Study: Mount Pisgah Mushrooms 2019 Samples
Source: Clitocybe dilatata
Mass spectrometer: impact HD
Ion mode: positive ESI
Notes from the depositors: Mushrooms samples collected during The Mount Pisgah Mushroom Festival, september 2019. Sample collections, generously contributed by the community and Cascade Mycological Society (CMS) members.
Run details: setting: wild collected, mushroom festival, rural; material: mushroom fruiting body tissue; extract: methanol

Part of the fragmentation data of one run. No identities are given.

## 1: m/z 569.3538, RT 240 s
{"mz": [86.0662,104.0794,114.0276,124.9739,136.0381,184.0529,185.0559,222.0730,245.1033,256.0822,281.0900,282.0901,299.1017,312.1082,438.2213,449.2981,462.2285,465.2924,467.3073,468.3111,473.2256,480.2280,534.3139,550.3100,566.3491,567.3295,569.3602],
 "intensity": [7,24,8,4,4,100,6,5,6,6,6,5,10,12,5,5,4,7,44,16,4,9,4,5,11,9,9]}

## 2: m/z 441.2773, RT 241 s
{"mz": [81.0396,95.0579,107.0571,109.0713,121.0753,131.0634,141.0770,145.0776,147.0934,157.0770,159.0945,187.1293,213.1449,215.1565,243.1262,249.1489,253.1423,269.2093,279.1624,283.1578,289.1815,357.2819,358.2864,405.2717,438.3087,439.2695,439.3155,441.2736],
 "intensity": [10,11,10,10,15,13,10,13,12,22,20,12,11,11,11,10,12,12,10,18,10,12,11,10,14,21,14,100]}

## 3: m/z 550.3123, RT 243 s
{"mz": [86.0656,104.0791,184.0529,185.0564,252.1689,274.2030,286.1653,287.1687,425.2983,464.2377,532.2947,548.3452,550.3106],
 "intensity": [4,24,100,7,4,7,46,9,5,9,5,16,20]}

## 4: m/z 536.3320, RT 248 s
{"mz": [104.0787,184.0532,185.0564,518.3217,519.3251],
 "intensity": [11,100,6,16,5]}

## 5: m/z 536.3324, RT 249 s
{"mz": [104.0791,184.0533,185.0561,518.3210,519.3243],
 "intensity": [16,100,7,24,8]}

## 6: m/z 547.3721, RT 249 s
{"mz": [111.0258,184.0527,197.1130,209.1136,211.1286,223.1298,239.1272,247.1328,249.1480,257.1426,265.1454,266.1466,267.1590,301.1837,319.1955,371.2687,389.2764,390.2798,407.2882,408.2883,423.2783,425.2989,426.3025,460.2789,503.2881,504.2888,545.3389,547.3721],
 "intensity": [11,50,22,14,13,29,25,55,29,13,38,14,18,12,17,13,80,18,42,13,13,100,29,31,37,14,13,37]}

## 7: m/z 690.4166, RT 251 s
{"mz": [118.0594,183.0626,201.0744,202.0791,203.0721,246.0748,628.4144,629.4169,630.4174,646.4249,647.4277,648.4282,690.4171],
 "intensity": [9,17,100,14,5,9,28,14,4,45,20,6,17]}

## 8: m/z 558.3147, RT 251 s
{"mz": [86.0667,104.0791,146.9578,184.0545,373.2267,375.2442,376.2461,497.2246,499.2388,500.2422,501.2461,558.3174],
 "intensity": [7,25,18,4,6,23,8,9,100,27,7,13]}

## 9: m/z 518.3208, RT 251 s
{"mz": [104.0788,120.9396,145.9752,184.0531,194.9836,335.2488,336.2481,357.2329,375.2433,437.1995,455.2113,456.2162,457.2186,498.2554,499.2597,518.3250],
 "intensity": [9,9,5,34,9,19,4,5,9,15,100,21,5,14,4,6]}

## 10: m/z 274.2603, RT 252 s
{"mz": [70.0328,88.0459,102.0631,106.0587,107.0617,212.2193,230.2312,256.2488,257.2525,274.2604],
 "intensity": [3,10,4,10,1,2,3,19,3,100]}

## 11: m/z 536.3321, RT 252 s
{"mz": [104.0791,184.0533,185.0565,500.3098,518.3210,519.3243],
 "intensity": [26,100,6,4,29,9]}

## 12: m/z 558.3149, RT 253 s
{"mz": [86.0661,104.0789,146.9578,373.2255,375.2439,497.2233,498.2255,499.2390,500.2425,501.2482,558.3143],
 "intensity": [4,34,19,9,12,24,6,100,28,4,17]}

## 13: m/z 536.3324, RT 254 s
{"mz": [86.0664,104.0792,124.9747,184.0532,185.0569,518.3209,519.3248,534.3171],
 "intensity": [5,26,5,100,7,16,5,4]}

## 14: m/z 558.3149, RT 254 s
{"mz": [104.0792,105.0833,114.0267,118.0587,146.9585,184.0532,373.2265,374.2315,375.2397,376.2447,437.2020,453.1997,497.2241,498.2251,499.2385,500.2442,501.2516,555.3389,556.3163,558.3167],
 "intensity": [40,5,10,5,14,25,26,8,15,5,4,5,45,11,100,21,9,5,5,17]}

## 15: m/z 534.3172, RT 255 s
{"mz": [86.0666,104.0792,124.9744,184.0533,185.0567,534.3159],
 "intensity": [4,25,5,100,7,20]}

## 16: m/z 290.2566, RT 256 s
{"mz": [88.0460,118.0604,242.2324,243.2352,272.2436,290.2559],
 "intensity": [19,9,100,14,6,30]}

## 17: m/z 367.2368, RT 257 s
{"mz": [72.0124,81.0402,93.0402,95.0572,105.0414,107.0547,109.0726,137.0659,147.0933,150.0709,161.0352,171.0959,183.0969,184.0562,193.1047,193.1300,195.1055,206.1377,276.2204,292.1747,306.1952,322.2197,334.2217,352.2398,353.2427,365.0971,365.2234,367.2360],
 "intensity": [4,5,8,5,3,3,5,3,3,4,4,3,4,6,3,5,3,4,6,3,5,3,7,42,4,6,5,100]}

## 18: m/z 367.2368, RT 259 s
{"mz": [91.0238,93.0406,95.0207,95.0577,98.9549,109.0757,119.0615,123.0926,125.0735,130.9772,133.0736,135.0929,137.0698,147.0922,151.0898,161.1108,165.0925,165.1040,179.1231,207.1112,236.1252,240.1462,259.1936,277.2056,299.1043,365.0963,365.2235,367.2366],
 "intensity": [5,5,6,7,8,4,4,6,4,4,5,5,4,5,6,4,5,6,8,4,5,4,5,7,6,8,11,100]}

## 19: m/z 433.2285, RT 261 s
{"mz": [93.0401,95.0574,98.9547,105.0417,107.0579,109.0747,121.0753,123.0906,131.0591,133.0739,135.0934,136.0368,145.0783,147.0958,149.1105,154.9858,159.0955,169.0787,173.0018,173.1099,184.0525,201.1436,243.1943,261.2062,317.2386,335.2475,413.2740,414.2738],
 "intensity": [13,13,31,13,17,9,35,10,15,10,24,100,11,13,22,10,12,12,14,9,11,9,21,47,8,36,19,11]}

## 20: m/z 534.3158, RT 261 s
{"mz": [86.0665,104.0792,124.9741,184.0531,185.0570,534.3163],
 "intensity": [5,27,4,100,6,23]}

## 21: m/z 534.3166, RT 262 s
{"mz": [86.0657,104.0790,105.0393,124.9740,184.0530,185.0579,261.2066,534.3179],
 "intensity": [5,21,4,4,100,4,5,12]}

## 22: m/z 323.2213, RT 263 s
{"mz": [95.0571,105.0406,107.0565,119.0591,121.0751,123.0539,131.0627,133.0781,135.0543,145.0774,147.0930,149.0721,159.0935,161.0748,163.0901,163.1240,165.1059,175.0966,177.1059,179.1225,188.1316,191.1241,192.1173,258.1538,275.2234,280.1661,303.2190,304.2229],
 "intensity": [14,17,20,31,30,29,14,24,18,44,16,28,24,14,14,14,21,28,22,18,15,28,13,15,27,27,100,30]}

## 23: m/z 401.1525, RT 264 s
{"mz": [131.0245,135.0201,161.0379,166.0414,173.0379,181.0652,182.0688],
 "intensity": [11,11,10,7,6,100,14]}

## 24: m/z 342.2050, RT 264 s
{"mz": [95.0565,98.9555,99.0153,105.0432,115.0630,121.0777,135.0929,137.0733,137.1021,145.0798,169.0747,171.0949,179.0865,180.1248,183.0521,186.1289,201.0759,211.1147,226.1610,266.1636,269.2129,297.1446,298.1500,304.2196,315.1527,322.2242,340.2561,342.2052],
 "intensity": [2,2,3,2,2,2,2,2,2,2,3,2,2,3,3,5,2,2,2,2,3,31,6,3,3,3,2,100]}

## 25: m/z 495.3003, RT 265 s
{"mz": [184.0536,393.2534,394.2573,495.3002],
 "intensity": [32,100,25,30]}

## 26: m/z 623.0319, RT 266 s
{"mz": [184.0534,287.9353,289.9290,331.9428,333.9394,351.9534,393.9618,413.9682,415.9652,455.9820,457.9849,475.9883,477.9852,478.9771,540.0034,541.0060,558.0144,621.4226,623.0319],
 "intensity": [7,4,5,9,4,7,18,9,10,17,4,16,30,4,80,9,27,6,100]}

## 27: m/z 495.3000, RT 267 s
{"mz": [184.0526,393.2535,394.2574,495.3003],
 "intensity": [5,100,23,35]}

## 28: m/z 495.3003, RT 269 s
{"mz": [184.0532,393.2535,394.2570,395.2591,495.2993],
 "intensity": [19,100,23,4,22]}

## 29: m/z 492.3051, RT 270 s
{"mz": [86.0665,104.0792,124.9743,184.0532,185.0570,393.2531,492.3044],
 "intensity": [8,23,8,100,7,26,12]}

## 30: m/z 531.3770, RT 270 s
{"mz": [157.0786,159.0941,184.0539,195.0984,209.1153,223.1300,237.1505,249.1490,250.1564,251.1650,252.1685,267.1598,289.1827,291.1988,349.2433,367.2551,373.2811,374.2846,387.2192,391.2919,392.2951,395.2871,409.3034,410.3064,411.3094,428.3233,432.2762,531.3749],
 "intensity": [20,7,12,5,7,10,5,14,5,11,5,7,4,5,10,7,16,5,6,31,10,5,100,33,6,4,5,14]}

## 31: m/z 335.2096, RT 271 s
{"mz": [83.0573,95.0574,104.0787,107.0576,123.0550,124.0530,151.0511,159.0926,163.0952,169.0770,173.0759,173.1095,177.0550,177.1075,179.1208,189.1048,191.0870,199.1274,200.1259,201.0844,206.1357,229.1373,315.1835,317.1970,319.2111,333.1960,335.2078],
 "intensity": [6,13,7,8,7,6,6,6,8,6,12,8,6,8,9,6,13,9,5,5,6,6,7,13,10,12,100]}

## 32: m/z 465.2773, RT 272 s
{"mz": [184.0539,237.0936,335.2089,336.2116,415.2371,416.2398,417.2487,422.2122,432.2416,433.2433,434.2498,447.2675,448.2709,449.2745,463.2766,465.2763],
 "intensity": [19,8,32,7,17,5,3,4,3,5,3,65,13,4,37,100]}

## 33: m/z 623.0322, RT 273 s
{"mz": [184.0519,289.9280,331.9428,351.9455,393.9627,413.9696,415.9650,437.1859,438.1923,455.9823,457.9769,475.9878,477.9841,519.3287,540.0042,541.0071,558.0134,623.0315],
 "intensity": [6,4,8,4,16,10,10,13,4,13,5,12,26,5,73,7,22,100]}

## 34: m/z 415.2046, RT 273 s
{"mz": [107.0581,119.0592,120.0628,135.0561],
 "intensity": [11,100,13,15]}

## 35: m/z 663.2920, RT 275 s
{"mz": [154.9880,211.0184,229.0305,234.9604,290.9883,335.2090,337.2631,338.2676,349.2248,351.1763,369.1867,387.1965],
 "intensity": [22,4,7,6,4,7,100,24,4,8,21,6]}

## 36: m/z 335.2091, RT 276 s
{"mz": [79.0226,81.0402,93.0406,95.0569,105.0418,107.0573,119.0581,121.0736,129.0437,143.0627,144.0649,145.0795,159.0576,171.0963,173.1122,175.0580,185.1118,191.0883,199.0450,217.0582,217.1031,227.1645,241.0595,259.0718,276.2164,285.0881,294.2297,335.2088],
 "intensity": [3,5,4,3,3,4,3,3,4,13,3,3,3,4,3,4,8,6,3,4,4,4,4,7,3,4,4,100]}

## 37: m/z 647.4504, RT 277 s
{"mz": [282.2661,300.2790,318.2897,319.2934,335.2101,336.2126,337.2232,338.2283],
 "intensity": [7,11,49,10,100,17,19,5]}

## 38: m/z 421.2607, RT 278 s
{"mz": [95.0054,105.0403,125.0044,149.1089,151.0694,157.0781,173.0785,184.0511,209.1120,221.1090,247.1398,260.1365,281.1451,301.1997,302.2065,317.1961,319.2137,320.2229,335.2091,336.2132,376.1985,419.2420,421.2600],
 "intensity": [21,6,4,4,4,5,4,8,6,10,4,5,4,28,7,10,100,13,34,8,5,25,60]}

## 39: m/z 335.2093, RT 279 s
{"mz": [81.0398,91.0272,95.0584,105.0410,109.0379,119.0591,121.0389,125.0323,131.0576,133.0773,135.0583,135.0946,137.0352,143.0620,161.1093,165.0696,177.1078,179.1227,204.0339,214.1415,227.1619,230.0788,245.1740,255.1957,291.1828,294.2286,319.2168,335.2091],
 "intensity": [1,1,2,2,2,1,1,1,1,1,1,2,6,2,2,3,2,2,1,2,1,1,2,2,1,2,4,100]}

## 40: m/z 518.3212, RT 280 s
{"mz": [81.0393,95.0569,104.0791,184.0534,337.2630,338.2672,518.3205],
 "intensity": [4,6,13,49,100,7,6]}

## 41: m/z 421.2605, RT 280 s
{"mz": [95.0052,125.0065,301.2018,302.2051,319.2131,320.2168,421.2605],
 "intensity": [9,8,24,4,100,17,33]}

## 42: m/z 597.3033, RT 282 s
{"mz": [81.0379,95.0561,107.0600,154.9886,160.0413,173.0002,184.0526,261.0230,263.2242,264.0152,283.0033,313.2638,317.0515,319.2149,320.2155,337.2636,338.2683,339.2654,357.2021,421.2598,422.2589,594.4040],
 "intensity": [10,8,4,14,6,5,17,5,5,5,15,13,5,24,4,100,22,4,4,16,5,5]}

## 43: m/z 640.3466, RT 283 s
{"mz": [122.0342,140.0468,152.0477,170.0598,188.0723,189.0753,206.0840,220.0198,294.0615,337.2639,338.2673,538.2908,539.2917,556.3022,557.3060,586.3124,604.3232],
 "intensity": [10,10,18,5,36,4,9,10,8,100,22,16,5,39,12,6,8]}

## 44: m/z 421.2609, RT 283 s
{"mz": [95.0051,110.0443,125.0067,156.0539,301.2018,317.1980,319.2133,320.2172,421.2623],
 "intensity": [13,7,7,8,21,5,100,20,16]}

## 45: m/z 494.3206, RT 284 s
{"mz": [86.0663,104.0791,124.9740,184.0533,185.0557,494.3205],
 "intensity": [4,25,5,100,6,14]}

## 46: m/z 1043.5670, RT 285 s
{"mz": [88.0098,106.0223,154.9877,173.0000,245.2112,260.0385,263.2229,337.2638,338.2673,350.2596,417.2342,504.2692,505.2731,522.2798,523.2823],
 "intensity": [4,12,10,5,5,6,17,100,23,9,15,25,7,67,18]}

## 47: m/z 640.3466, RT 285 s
{"mz": [122.0339,140.0470,152.0475,170.0600,188.0721,206.0843,220.0201,276.0508,294.0611,337.2637,338.2666,538.2908,539.2957,556.3022,557.3036,586.3131],
 "intensity": [9,10,6,4,31,5,11,4,9,100,23,17,5,37,13,4]}

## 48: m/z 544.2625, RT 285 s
{"mz": [120.9393,176.9722,189.9675,194.9842,207.9799,282.0238,337.2637,338.2672,377.2577,439.2164,440.2203,455.1801,457.2273,458.2313,459.2340,473.1932,474.1965,544.2628],
 "intensity": [10,6,5,16,31,4,57,15,8,27,7,10,100,27,5,46,13,33]}

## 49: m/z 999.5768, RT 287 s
{"mz": [184.0533,185.0567,337.2640,520.3367,521.3409,522.3446,542.3198],
 "intensity": [100,6,12,79,22,4,11]}

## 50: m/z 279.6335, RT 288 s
{"mz": [86.0670,95.0583,104.0796,112.9639,124.9745,130.9769,136.9069,148.9902,154.9191,162.9241,166.0410,180.9366,181.0061,184.0530,185.0576,192.9392,198.9500,210.9493,216.9622,240.0838,241.0867],
 "intensity": [16,4,21,11,49,5,8,4,6,13,8,10,22,100,6,5,12,4,5,68,5]}

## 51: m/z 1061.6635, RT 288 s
{"mz": [146.9590,184.0533,337.2630,483.2442,484.2506,520.3377,521.3417,542.3198,543.3230,544.3279,1061.6652],
 "intensity": [10,26,8,39,12,16,5,100,35,6,7]}
